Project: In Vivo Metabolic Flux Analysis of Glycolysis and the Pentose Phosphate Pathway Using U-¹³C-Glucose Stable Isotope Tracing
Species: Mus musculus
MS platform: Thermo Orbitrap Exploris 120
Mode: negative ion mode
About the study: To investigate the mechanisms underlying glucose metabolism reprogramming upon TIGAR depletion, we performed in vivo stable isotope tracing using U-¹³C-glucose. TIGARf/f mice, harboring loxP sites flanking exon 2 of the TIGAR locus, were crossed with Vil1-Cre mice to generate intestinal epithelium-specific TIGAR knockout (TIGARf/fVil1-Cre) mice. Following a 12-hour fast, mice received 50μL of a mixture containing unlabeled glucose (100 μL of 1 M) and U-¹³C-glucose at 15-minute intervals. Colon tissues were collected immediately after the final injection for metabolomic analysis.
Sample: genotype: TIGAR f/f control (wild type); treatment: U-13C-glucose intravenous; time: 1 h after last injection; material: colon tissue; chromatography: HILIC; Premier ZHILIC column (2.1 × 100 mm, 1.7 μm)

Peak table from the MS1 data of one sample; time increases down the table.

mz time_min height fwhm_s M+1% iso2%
591.025 3.97 3.7e5 3 - -
955.988 3.97 3.3e5 3 - -
447.066 3.97 3.1e5 2 - -
320.997 3.97 2.6e5 2 - -
905.012 3.97 2.0e5 3 - -
772.997 3.97 2.0e5 3 - -
481.983 3.97 1.9e5 2 - -
259.091 3.97 1.0e6 5 - -
341.109 3.97 7.3e5 5 - -
856.078 3.97 5.2e5 5 28 -
427.019 3.97 4.8e5 4 - -
119.976 3.97 2.2e5 1 - -
692.991 3.97 1.8e5 2 - -
469.007 3.97 2.8e5 2 - -
944.008 3.98 6.3e5 3 - -
904.009 3.98 5.8e5 7 - -
378.104 3.98 3.0e5 2 - -
636.009 3.98 1.9e5 4 - -
914.987 3.98 4.4e5 2 - -
529.070 3.98 3.7e5 4 - -
873.985 3.98 3.6e5 2 - -
791.982 3.98 3.1e5 2 - -
780.001 3.98 2.9e5 3 - -
1037.990 3.98 2.5e5 1 - -
168.989 3.98 2.2e5 12 - -
649.009 3.99 1.5e6 8 - -
574.993 3.99 9.8e5 8 - -
1008.970 3.99 2.8e5 3 - -
985.509 3.99 2.7e5 3 - -
568.009 3.99 2.7e5 2 - -
1000.982 3.99 2.4e5 2 - -
641.090 3.99 2.0e5 9 - -
862.505 3.99 2.0e5 2 - -
915.487 3.99 1.9e5 2 - -
143.991 3.99 8.0e5 4 - -
85.004 3.99 6.4e5 4 - -
832.983 3.99 4.0e5 2 - -
775.079 3.99 2.7e5 4 - -
840.970 3.99 2.1e5 2 - -
718.013 3.99 2.1e5 2 - -
662.062 3.99 1.9e5 2 - -
821.504 3.99 1.8e5 2 - -
364.979 3.99 1.8e5 3 - -
977.021 4.00 3.9e5 4 - -
926.967 4.00 3.5e5 3 35 -
201.025 4.00 3.2e5 6 - -
307.998 4.00 2.9e5 2 - -
225.994 4.00 2.3e5 4 - -
305.014 4.00 1.8e5 2 - -
390.001 4.00 3.1e5 5 - -
120.032 4.00 2.7e5 36 - -
844.964 4.00 2.4e5 3 - -
885.965 4.00 2.1e5 2 - -
1016.957 4.00 2.0e5 2 - -
799.969 4.00 1.8e5 1 - -
918.980 4.01 1.8e5 3 - -
762.961 4.01 1.8e5 3 - -
119.017 4.01 8.6e5 2 8 -
234.976 4.01 2.6e5 19 - -
217.033 4.01 2.0e5 5 - -
423.112 4.01 1.9e5 3 - -
203.029 4.01 1.2e6 2 - -
235.974 4.01 3.6e5 4 - -
181.029 4.02 1.6e6 2 4 6
124.007 4.02 1.1e6 2 - -
146.966 4.02 4.2e5 1 - -
546.253 4.02 2.7e5 2 24 -
276.070 4.02 2.5e5 2 - -
178.984 4.02 2.2e5 3 - -
222.030 4.02 2.0e5 2 - -
85.004 4.02 6.4e5 2 - -
208.119 4.02 3.4e5 2 - -
249.053 4.02 2.9e5 2 - -
196.994 4.02 2.8e5 3 - -
436.025 4.02 2.7e5 3 13 -
754.973 4.02 2.5e5 9 22 -
836.976 4.02 2.2e5 7 - -
518.028 4.02 1.9e5 4 - -
600.031 4.02 1.7e5 3 - -
116.929 4.03 3.2e5 2 - -
119.976 4.03 1.9e5 8 - -
253.145 4.03 1.7e5 3 - -
108.012 4.03 1.4e6 2 - -
190.016 4.03 5.4e5 3 - -
672.971 4.03 2.7e5 12 - -
192.990 4.03 2.0e5 3 - -
354.022 4.03 1.9e5 3 - -
682.034 4.03 1.8e5 3 - -
298.130 4.04 2.4e5 4 - -
705.995 4.04 1.6e5 2 - -
75.009 4.05 4.5e5 3 - -
134.047 4.05 2.5e5 17 10 -
174.041 4.05 2.2e5 13 11 -
85.004 4.06 5.5e5 2 - -
175.025 4.06 1.6e5 2 - -
88.040 4.06 3.8e5 4 - -
146.966 4.06 1.3e6 10 - -
142.999 4.08 4.0e5 2 - -
103.004 4.08 3.8e5 5 - -
116.972 4.08 3.5e5 4 - -
158.939 4.08 3.3e5 5 - -
220.007 4.09 9.1e5 7 7 -
142.020 4.09 4.9e5 1 - -
154.947 4.09 8.8e5 5 - -
112.052 4.09 7.4e5 1 - -
75.009 4.09 6.2e5 2 - -
241.093 4.09 1.9e5 5 - -
142.999 4.10 5.0e5 1 - -
175.025 4.10 2.4e5 2 - -
590.967 4.10 1.9e5 12 - -
378.104 4.10 1.6e5 2 20 -
200.054 4.10 2.6e5 7 - -
172.958 4.11 6.4e5 7 - -
232.925 4.11 4.8e5 9 - -
236.953 4.11 2.3e5 8 - -
194.906 4.11 1.2e6 2 - -
154.947 4.11 9.6e5 1 - -
75.009 4.11 7.0e5 2 - -
112.052 4.12 7.8e5 3 - -
142.999 4.12 4.8e5 3 - -
175.025 4.12 4.1e5 2 - -
272.883 4.12 3.0e5 6 - -
194.906 4.13 1.4e6 6 - -
117.929 4.13 2.6e5 13 9 -
195.906 4.13 2.1e5 7 - -
172.958 4.14 5.6e5 2 - -
143.991 4.14 4.0e5 2 - -
198.050 4.14 2.2e5 1 - -
175.025 4.15 5.9e5 2 - -
116.047 4.15 2.0e5 2 - -
88.040 4.16 3.2e5 1 - -
172.958 4.17 4.6e5 4 - -
143.991 4.17 4.3e5 5 - -
116.972 4.18 4.1e5 2 - -
115.004 4.18 3.6e5 4 - -
99.009 4.19 2.3e5 7 - -
142.999 4.20 6.4e5 2 - -
103.004 4.20 4.7e5 6 6 -
259.013 4.20 8.6e5 8 - -
89.024 4.20 1.1e6 5 - -
220.007 4.21 7.9e5 4 - -
103.004 4.21 6.6e5 2 4 -
116.972 4.21 3.1e5 5 - -
147.030 4.21 1.7e5 7 - -
293.049 4.21 1.7e5 4 - -
142.999 4.22 8.0e5 1 - -
75.009 4.22 9.9e5 8 3 -
118.051 4.22 3.8e5 3 - -
89.024 4.23 1.1e6 2 - -
173.009 4.23 7.0e5 8 - -
124.007 4.23 3.0e5 8 - -
147.030 4.23 2.1e5 2 - -
201.026 4.23 2.6e5 12 9 -
275.054 4.24 1.8e5 3 - -
172.958 4.24 4.0e5 3 - -
89.024 4.25 9.9e5 4 - -
146.966 4.25 5.2e5 3 - -
87.009 4.25 4.0e5 3 - -
143.991 4.25 2.7e5 3 - -
146.966 4.26 4.7e5 1 - -
156.028 4.26 4.3e5 3 - -
275.041 4.26 2.7e5 3 12 -
215.033 4.27 3.2e5 2 20 29
134.047 4.27 2.1e5 7 14 -
161.046 4.27 1.7e5 2 - -
173.009 4.27 1.2e6 3 7 -
179.056 4.27 1.1e6 3 8 -
239.077 4.27 2.7e5 5 - -
165.040 4.27 1.8e5 10 - -
320.034 4.27 1.7e5 2 - -
145.062 4.28 1.1e6 1 - -
290.945 4.28 3.6e5 12 - -
187.098 4.28 2.1e5 3 13 -
226.996 4.28 6.5e5 6 - -
103.004 4.28 6.5e5 8 - -
127.051 4.28 5.4e5 1 - -
208.986 4.28 3.5e5 5 - -
228.993 4.28 2.2e5 5 - -
147.068 4.28 2.2e5 1 - -
112.988 4.28 2.0e5 5 - -
99.009 4.29 5.1e5 6 - -
230.039 4.29 4.9e5 2 26 15
195.051 4.29 4.9e5 1 - -
361.013 4.29 2.3e5 2 - -
254.015 4.29 1.8e5 4 - -
249.047 4.29 1.7e5 2 - -
257.078 4.29 1.7e5 2 - -
177.029 4.29 1.5e6 1 - -
116.007 4.30 1.4e6 1 - -
113.024 4.30 1.1e6 2 - -
128.035 4.30 6.1e5 2 - -
447.061 4.30 1.8e5 3 - -
147.069 4.30 1.1e6 2 - -
133.014 4.30 9.7e5 4 - -
101.024 4.30 9.0e5 2 - -
234.992 4.30 4.4e5 5 - -
129.058 4.30 2.5e5 1 - -
481.164 4.30 1.7e5 4 - -
99.009 4.31 5.1e5 3 - -
274.950 4.31 9.1e5 4 - -
